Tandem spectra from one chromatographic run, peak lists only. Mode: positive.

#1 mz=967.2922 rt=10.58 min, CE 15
>10%: 751.9092, 760.8920, 805.6088, 839.3924, 867.9578, 873.6722, 888.3516, 918.6138, 960.1060, 963.9290.

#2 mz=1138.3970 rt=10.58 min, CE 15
>10%: 563.4726, 770.3893, 813.9185, 888.6859, 906.7390, 937.9438, 959.4016, 984.3785, 1050.0969, 1069.8868.

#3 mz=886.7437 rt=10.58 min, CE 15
>10%: 84.0812, 629.3741, 649.6805, 732.6721, 827.2911, 836.9025, 839.1674, 847.2019, 856.1381, 868.4396.

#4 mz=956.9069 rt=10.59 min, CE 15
>10%: 193.9992, 284.3178, 876.8260, 879.7034, 904.4318, 919.9704, 934.8448, 952.6350, 955.0063, 956.8965.

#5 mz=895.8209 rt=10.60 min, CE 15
>10%: 714.2194, 760.5209, 762.0286, 800.2906, 836.4332, 847.3772, 848.7802, 850.3242, 851.6561, 858.5635.

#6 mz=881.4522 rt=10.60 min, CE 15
>10%: 86.0965, 445.2257, 598.1631, 664.1159, 702.5330, 706.4897, 728.2513, 850.9169, 875.2975, 877.7341.

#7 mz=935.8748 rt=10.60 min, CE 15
>10%: 564.0201, 671.9039, 725.6087, 789.3164, 791.1737, 824.0954, 881.7642, 881.9713, 915.7505, 920.8313.

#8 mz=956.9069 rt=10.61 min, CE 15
>10%: 572.2682, 723.5514, 758.4721, 776.2300, 783.6194, 788.5536, 800.4637, 812.2259, 881.4223, 904.7846.

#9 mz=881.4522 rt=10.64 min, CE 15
>10%: 70.0650, 649.1242, 657.0051, 722.8836, 733.3549, 741.7162, 757.7421, 799.1063, 877.0034, 878.6611.

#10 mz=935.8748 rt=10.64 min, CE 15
>10%: 120.0838, 659.8338, 773.8833, 795.2709, 800.7882, 812.4262, 820.0753, 859.7427, 904.3359, 926.8245.

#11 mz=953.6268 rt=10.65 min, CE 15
>10%: 83.1069, 123.9911, 176.8216, 236.9370, 256.1562, 864.9095, 877.7219, 911.8773, 928.5348, 950.9988.

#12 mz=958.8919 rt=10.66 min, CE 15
>10%: 704.5163, 790.2892, 793.5677, 800.6913, 811.2047, 817.5112, 849.9333, 870.6591, 908.1179, 938.6093.

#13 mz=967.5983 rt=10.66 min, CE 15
>10%: 120.0790, 653.6855, 752.1875, 809.2329, 815.0820, 815.5308, 831.5500, 885.1582, 903.5279, 943.2891.

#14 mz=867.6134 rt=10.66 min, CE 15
>10%: 213.1056, 688.8316, 770.0172, 776.4954, 799.9495, 814.2949, 815.5911, 832.0685, 857.4131, 866.1060.

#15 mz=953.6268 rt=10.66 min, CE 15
>10%: 683.0485, 700.5601, 749.8170, 752.7870, 874.7670, 894.7101, 929.5598, 935.0797, 945.1646, 948.2141.

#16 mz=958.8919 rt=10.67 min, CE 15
>10%: 630.3510, 668.3870, 712.7260, 905.4692, 919.3206, 923.7482, 926.9700, 954.3130, 954.7208, 956.1934.

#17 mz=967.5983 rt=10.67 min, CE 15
>10%: 632.5596, 730.0549, 782.3162, 789.1329, 828.5723, 829.5219, 842.8066, 870.4875, 875.6843, 905.7526.

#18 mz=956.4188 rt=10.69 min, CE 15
>10%: 451.4015, 734.7922, 761.1322, 816.7864, 821.0394, 838.9591, 850.6555, 906.3426, 942.8484, 953.8176.

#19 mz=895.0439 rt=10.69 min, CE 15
>10%: 513.4683, 758.0617, 771.6549, 810.1023, 822.0605, 840.9477, 865.5538, 871.6674, 873.9252, 876.4493.

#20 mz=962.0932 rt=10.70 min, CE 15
>10%: 454.3107, 690.4366, 797.7723, 824.5898, 880.4827, 912.8505, 918.2476, 921.6116, 923.9926, 950.1965.

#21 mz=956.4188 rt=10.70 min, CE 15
>10%: 702.6585, 834.6538, 835.6223, 865.3934, 870.4162, 919.1068, 919.7043, 925.5042, 931.5478, 939.6099.

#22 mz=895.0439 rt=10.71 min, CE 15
>10%: 637.0115, 811.7166, 823.5829, 824.0189, 830.9137, 843.1173, 856.8337, 872.1650, 872.9952, 879.5562.

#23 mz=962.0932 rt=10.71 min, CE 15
>10%: 136.0768, 350.8115, 449.4442, 577.5815, 825.0122, 883.6041, 924.3103, 924.8688, 954.1096, 954.5823.

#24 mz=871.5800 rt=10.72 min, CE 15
>10%: 245.2150, 797.9761, 810.2166, 811.7516, 833.3609, 837.7701, 840.5409, 844.8271, 866.9480, 871.5783.

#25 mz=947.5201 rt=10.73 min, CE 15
>10%: 253.8306, 713.6626, 845.4201, 847.1177, 858.9996, 903.0974, 912.6088, 917.3399, 943.9722, 947.5220.

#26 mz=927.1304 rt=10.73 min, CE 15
>10%: 597.3191, 665.3826, 694.6048, 782.9016, 836.6683, 865.1703, 889.9711, 907.0953, 909.6973, 923.2771.

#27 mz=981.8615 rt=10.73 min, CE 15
>10%: 221.9731, 528.9735, 650.3677, 893.1155, 901.6713, 903.1879, 956.7181, 966.9180, 971.9808, 980.2568.

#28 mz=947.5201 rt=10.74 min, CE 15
>10%: 700.3587, 766.1907, 777.0670, 902.5762, 924.8483, 930.2085, 931.5894, 938.1644, 941.5624, 943.6740.

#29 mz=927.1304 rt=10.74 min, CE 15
>10%: 301.1617, 709.7490, 755.1735, 765.8389, 851.5256, 868.7157, 913.4650, 918.0776, 922.8423, 923.4869.

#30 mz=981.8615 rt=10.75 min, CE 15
>10%: 633.7612, 808.9979, 834.2751, 849.9785, 862.4383, 915.3088, 944.6435, 958.5048, 966.1370, 967.6003.

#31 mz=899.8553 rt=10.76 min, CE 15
>10%: 203.1739, 750.9591, 778.8174, 834.1622, 845.5321, 851.2644, 864.3093, 877.7307, 881.0273, 891.9984.

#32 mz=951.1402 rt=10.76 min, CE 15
>10%: 711.7399, 786.3989, 879.8015, 894.0920, 898.6630, 905.7211, 911.7552, 929.9066, 931.1614, 936.7838.

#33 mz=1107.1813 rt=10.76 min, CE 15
>10%: 316.0839, 373.2313, 583.9843, 733.7261, 742.8786, 895.2816, 927.3511, 1014.2516, 1044.8271, 1094.4731.

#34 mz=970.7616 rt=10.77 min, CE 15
>10%: 279.0987, 421.6984, 668.7385, 814.1884, 817.2752, 839.8395, 898.1376, 946.4748, 964.0724, 965.1144.

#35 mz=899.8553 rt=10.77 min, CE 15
>10%: 159.0923, 586.3219, 775.7104, 830.9515, 848.4565, 849.2972, 876.8652, 882.2928, 893.5652, 898.1638.

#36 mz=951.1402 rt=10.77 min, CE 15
>10%: 838.1580, 853.0910, 863.9634, 884.4431, 884.7353, 896.6456, 913.4722, 914.3179, 930.3497, 943.5167.

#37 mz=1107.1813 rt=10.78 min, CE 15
>10%: 775.8328, 796.7048, 812.3141, 836.9130, 886.9734, 943.1841, 945.0905, 1002.1392, 1040.5150, 1084.5411.

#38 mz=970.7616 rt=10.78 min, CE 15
>10%: 799.4357, 808.5372, 863.7274, 891.9404, 892.3218, 906.4736, 937.8017, 956.3622, 956.4399, 965.8787.

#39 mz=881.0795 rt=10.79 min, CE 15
>10%: 193.7676, 511.0200, 728.5811, 803.7204, 811.9802, 826.2081, 838.9766, 862.0425, 866.7578, 877.1680.

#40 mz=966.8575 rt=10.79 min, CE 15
>10%: 621.8269, 785.3979, 804.7571, 843.6796, 912.3900, 920.5932, 920.9932, 925.7198, 940.1790, 951.5343.

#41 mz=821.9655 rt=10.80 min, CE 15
>10%: 84.0807, 199.0754, 538.2752, 677.0236, 701.3704, 713.6072, 725.1567, 782.6483, 803.4150, 816.4288.

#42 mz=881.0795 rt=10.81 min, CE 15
>10%: 86.0968, 512.7496, 655.7893, 753.3608, 786.8917, 810.7886, 820.7076, 858.6643, 859.4590, 869.7909.

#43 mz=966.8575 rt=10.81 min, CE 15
>10%: 689.3430, 765.5776, 857.9329, 868.0970, 884.2871, 894.5068, 939.0551, 947.7704, 950.6245, 952.3685.

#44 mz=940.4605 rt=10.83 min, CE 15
>10%: 350.3251, 700.9142, 806.7894, 887.6022, 889.9438, 895.3007, 918.8033, 925.1413, 928.2885, 935.3688.

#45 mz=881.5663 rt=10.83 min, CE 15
>10%: 130.0484, 302.0312, 634.1736, 772.6295, 773.8362, 823.3395, 838.8244, 867.9395, 869.7305, 878.4283.

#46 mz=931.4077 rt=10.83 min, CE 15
>10%: 672.8394, 823.9417, 864.8610, 865.8224, 868.8736, 871.6073, 903.7257, 906.7740, 920.9374, 927.8891.

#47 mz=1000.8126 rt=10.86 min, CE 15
>10%: 209.0887, 671.3297, 701.7581, 760.7548, 832.9374, 869.9749, 897.8885, 944.5701, 957.5146, 982.6035.

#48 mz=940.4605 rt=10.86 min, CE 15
>10%: 120.0820, 656.2435, 685.3428, 713.1986, 756.1830, 801.2153, 828.1627, 830.7261, 859.1127, 931.3007.

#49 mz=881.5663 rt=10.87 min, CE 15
>10%: 141.0677, 609.8398, 698.0763, 707.8403, 716.5068, 781.9116, 783.9882, 789.2184, 857.6103, 881.5676.

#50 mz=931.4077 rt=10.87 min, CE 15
>10%: 408.1895, 444.2227, 559.2765, 610.2552, 760.4640, 790.9146, 821.8879, 829.0311, 848.0765, 923.4058.

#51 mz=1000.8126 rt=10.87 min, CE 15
>10%: 205.0943, 631.6312, 818.0980, 857.4398, 865.7390, 895.7870, 943.0024, 954.9694, 976.6976, 980.3900.

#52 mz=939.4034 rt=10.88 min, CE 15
>10%: 829.4966, 834.4097, 841.8140, 843.2915, 843.3579, 859.7072, 914.6857, 927.1833, 927.2615, 930.9671.

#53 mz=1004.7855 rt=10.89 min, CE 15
>10%: 707.9924, 709.4620, 741.6030, 880.3463, 884.7418, 895.5423, 917.3082, 935.4869, 987.4971, 1002.9778.

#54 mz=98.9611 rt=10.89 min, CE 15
>10%: 59.6839.

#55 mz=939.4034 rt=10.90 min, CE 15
>10%: 386.0272, 577.3347, 787.5559, 789.4603, 834.0492, 876.8488, 884.5146, 889.2909, 893.9865, 925.7462.

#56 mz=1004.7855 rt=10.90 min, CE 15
>10%: 671.5063, 813.8970, 820.1041, 838.1190, 879.0565, 896.7189, 915.1570, 916.6057, 928.0284, 961.4651.

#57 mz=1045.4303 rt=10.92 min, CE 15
>10%: 885.2686, 926.7173, 936.1476, 940.4758, 949.4993, 950.9188, 969.3923, 995.1000, 1029.2412, 1038.5237.

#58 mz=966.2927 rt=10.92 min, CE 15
>10%: 312.3301, 687.7766, 688.1469, 691.0565, 742.9070, 747.3737, 853.2697, 901.7165, 933.0954, 958.5898.

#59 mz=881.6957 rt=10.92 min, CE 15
>10%: 255.7554, 423.8349, 654.8806, 766.9313, 806.8931, 810.9493, 814.6146, 820.5834, 825.9191, 877.1118.

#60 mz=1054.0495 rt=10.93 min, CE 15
>10%: 210.1056, 859.0750, 860.7144, 950.4896, 977.8071, 988.1902, 1025.3042, 1046.3809, 1047.5753, 1051.8566.

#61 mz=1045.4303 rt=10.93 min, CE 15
>10%: 443.0957, 801.3072, 809.1464, 858.4252, 880.4695, 946.3796, 1018.8754, 1023.0135, 1031.0286, 1041.5544.

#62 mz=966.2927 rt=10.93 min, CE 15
>10%: 817.7128, 823.5967, 830.4351, 883.8358, 889.4493, 894.3107, 899.1638, 938.6612, 946.3096, 962.4127.

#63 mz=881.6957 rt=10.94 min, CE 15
>10%: 471.7265, 481.5227, 654.5201, 781.2896, 781.4119, 783.8279, 787.0603, 824.4374, 859.5521, 866.5302.

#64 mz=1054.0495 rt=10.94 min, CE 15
>10%: 592.8874, 842.0696, 868.2678, 890.4930, 957.8663, 960.4775, 997.6709, 1011.7503, 1035.1024, 1037.4813.

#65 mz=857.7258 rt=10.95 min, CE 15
>10%: 57.9553, 67.0319, 500.1335, 640.3054, 729.8680, 771.9169, 795.0993, 804.1466, 839.2000, 854.7305.

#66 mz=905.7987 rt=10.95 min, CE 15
>10%: 664.2209, 735.9286, 738.2145, 843.7686, 883.0656, 885.3528, 892.4764, 894.8223, 898.4524, 900.7426.

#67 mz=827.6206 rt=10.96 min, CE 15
>10%: 184.0723, 267.0478, 366.9835, 455.1800, 538.3162, 692.9851, 763.1907, 768.6378, 784.4297, 796.3778.

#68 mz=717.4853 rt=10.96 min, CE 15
>10%: 690.3250, 717.4861. <10%: 120.0790, 135.1150, 202.0322, 461.2536, 548.3943, 578.8165, 646.1859, 714.0392.

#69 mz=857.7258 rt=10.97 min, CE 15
>10%: 500.6111, 665.1169, 697.4915, 765.3845, 768.2955, 780.6224, 786.6014, 806.9396, 814.5340, 844.3250.

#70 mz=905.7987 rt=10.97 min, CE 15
>10%: 678.3436, 701.8819, 753.8884, 817.6174, 818.7771, 848.9340, 849.5865, 857.0237, 894.6943, 902.1387.

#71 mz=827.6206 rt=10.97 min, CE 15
>10%: 596.5823, 604.8361, 629.3201, 740.0851, 744.6206, 756.7035, 782.4814, 791.8304, 792.1242, 823.5372.

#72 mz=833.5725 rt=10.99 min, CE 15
>10%: 129.1429, 611.6114, 741.7558, 781.8451, 794.9105, 804.9492, 823.6165, 824.7764, 827.9651, 833.5693.

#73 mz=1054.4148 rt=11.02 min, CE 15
>10%: 161.0948, 876.4144, 881.9551, 920.4932, 943.2559, 948.6284, 954.1801, 1011.1878, 1033.4862, 1044.6561.

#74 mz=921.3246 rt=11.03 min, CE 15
>10%: 120.0795, 716.7631, 744.8060, 750.4951, 770.6107, 844.8549, 871.4756, 881.8970, 896.0506, 897.3964.

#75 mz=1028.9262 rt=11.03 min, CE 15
>10%: 265.9955, 447.0999, 773.2100, 898.2471, 925.4995, 944.2239, 1005.8735, 1007.9717, 1016.8627, 1024.4141.

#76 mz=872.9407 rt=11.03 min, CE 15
>10%: 211.1501, 617.3644, 727.3601, 762.0348, 763.6469, 775.9420, 792.6110, 797.7037, 802.4310, 866.0375.

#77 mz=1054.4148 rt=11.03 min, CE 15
>10%: 646.9776, 665.6525, 765.1365, 823.4417, 850.4057, 958.8572, 990.8232, 1001.7519, 1008.7019, 1032.0885.

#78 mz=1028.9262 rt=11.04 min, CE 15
>10%: 84.0451, 115.0516, 779.9319, 813.4296, 853.8342, 857.3176, 871.8072, 1005.8083, 1023.1840, 1024.2137.

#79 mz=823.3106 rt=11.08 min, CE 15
>10%: 751.2932, 752.2925, 823.3085. <10%: 113.0595, 549.2627, 584.5833, 679.2729, 695.3660, 751.2783, 789.5408.

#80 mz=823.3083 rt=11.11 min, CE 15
>10%: 711.9689, 751.2901, 823.3101. <10%: 501.2792, 673.0142, 673.3406, 679.2666, 737.5851, 752.2950, 810.4986.

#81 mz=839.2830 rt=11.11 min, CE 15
>10%: 828.3809, 839.2861. <10%: 132.9949, 517.7272, 590.7132, 644.4841, 705.2345, 745.1490, 746.5465, 830.1158.

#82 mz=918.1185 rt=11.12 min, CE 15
>10%: 341.0558, 746.1293, 787.0181, 860.5857, 861.3031, 863.2510, 868.7455, 872.2590, 884.9443, 891.0598.

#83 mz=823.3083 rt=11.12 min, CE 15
>10%: 751.2901, 752.2911, 823.3109. <10%: 275.1987, 563.2811, 613.0601, 624.0009, 675.7881, 729.6938, 801.7450.

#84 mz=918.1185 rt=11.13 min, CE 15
>10%: 347.1994, 691.3171, 755.1572, 764.6738, 825.8750, 834.1870, 872.9354, 890.7529, 898.0074, 916.0012.

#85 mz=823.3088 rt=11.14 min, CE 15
>10%: 751.2894, 823.3093. <10%: 670.2529, 679.2604, 739.3788, 745.8620, 752.2946, 774.9899, 804.7568, 816.5676.

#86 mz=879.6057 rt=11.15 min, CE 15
>10%: 100.0280, 405.2365, 519.4135, 533.3481, 747.5250, 771.2116, 791.8999, 828.7598, 863.9968, 874.0640.

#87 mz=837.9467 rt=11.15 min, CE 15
>10%: 525.0960, 612.4192, 655.7564, 763.6253, 787.2326, 792.0602, 796.5933, 799.5643, 808.2283, 810.2222.

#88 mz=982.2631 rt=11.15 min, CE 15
>10%: 341.1064, 646.7572, 733.4891, 784.9042, 865.7622, 878.8478, 914.0007, 918.4359, 962.0643, 968.1078.

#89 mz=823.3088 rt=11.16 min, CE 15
>10%: 269.7888, 751.2933, 823.3097. <10%: 679.2708, 680.2729, 717.5683, 751.2787, 752.2879, 752.3037, 791.2299.

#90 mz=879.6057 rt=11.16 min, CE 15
>10%: 580.4860, 731.5856, 748.2859, 761.1633, 828.1155, 839.5966, 851.4469, 858.2370, 871.6021, 877.3218.

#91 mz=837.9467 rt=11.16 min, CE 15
>10%: 456.2234, 610.0026, 636.4662, 655.6187, 714.3896, 722.6772, 748.5630, 767.2619, 829.9941, 831.7498.

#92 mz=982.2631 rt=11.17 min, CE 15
>10%: 503.8246, 725.3898, 730.5504, 776.7857, 810.2386, 951.8962, 969.1315, 973.2785, 974.2379, 974.2681.

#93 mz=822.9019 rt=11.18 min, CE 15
>10%: 193.1774, 446.4879, 553.4572, 558.5533, 718.1624, 751.2922, 751.6778, 752.2977, 793.9976, 822.9030.

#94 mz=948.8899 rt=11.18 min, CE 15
>10%: 136.0757, 161.0216, 354.7604, 654.5423, 659.3636, 681.9140, 785.4348, 810.4233, 848.8390, 919.6475.

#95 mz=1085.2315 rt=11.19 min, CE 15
>10%: 880.5790, 883.3303, 895.0040, 909.4860, 972.1772, 986.5080, 1021.2019, 1058.6013, 1078.1819, 1080.7750.

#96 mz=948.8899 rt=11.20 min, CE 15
>10%: 575.4281, 674.9868, 680.5449, 719.8122, 755.3015, 791.4390, 848.1171, 848.5455, 915.2293, 932.8927.

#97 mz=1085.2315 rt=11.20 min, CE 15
>10%: 472.7369, 676.5876, 733.1678, 916.1290, 955.5464, 1024.4705, 1043.2056, 1051.4210, 1065.3387, 1082.1913.

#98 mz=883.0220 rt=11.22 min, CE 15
>10%: 218.7967, 613.4443, 619.9854, 667.8577, 722.7537, 795.1993, 829.4336, 864.0156, 868.9572, 873.8667.

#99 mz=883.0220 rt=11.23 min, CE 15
>10%: 254.1488, 588.8237, 694.0450, 699.4323, 727.4158, 750.6057, 794.8923, 813.3858, 834.9317, 839.1492.

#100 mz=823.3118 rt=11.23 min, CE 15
>10%: 692.3353, 751.2982, 795.4520, 823.3109. <10%: 752.2991, 754.9014, 762.1521, 791.0377, 795.9783, 816.1806.

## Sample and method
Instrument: Waters SYNAPT G2-S
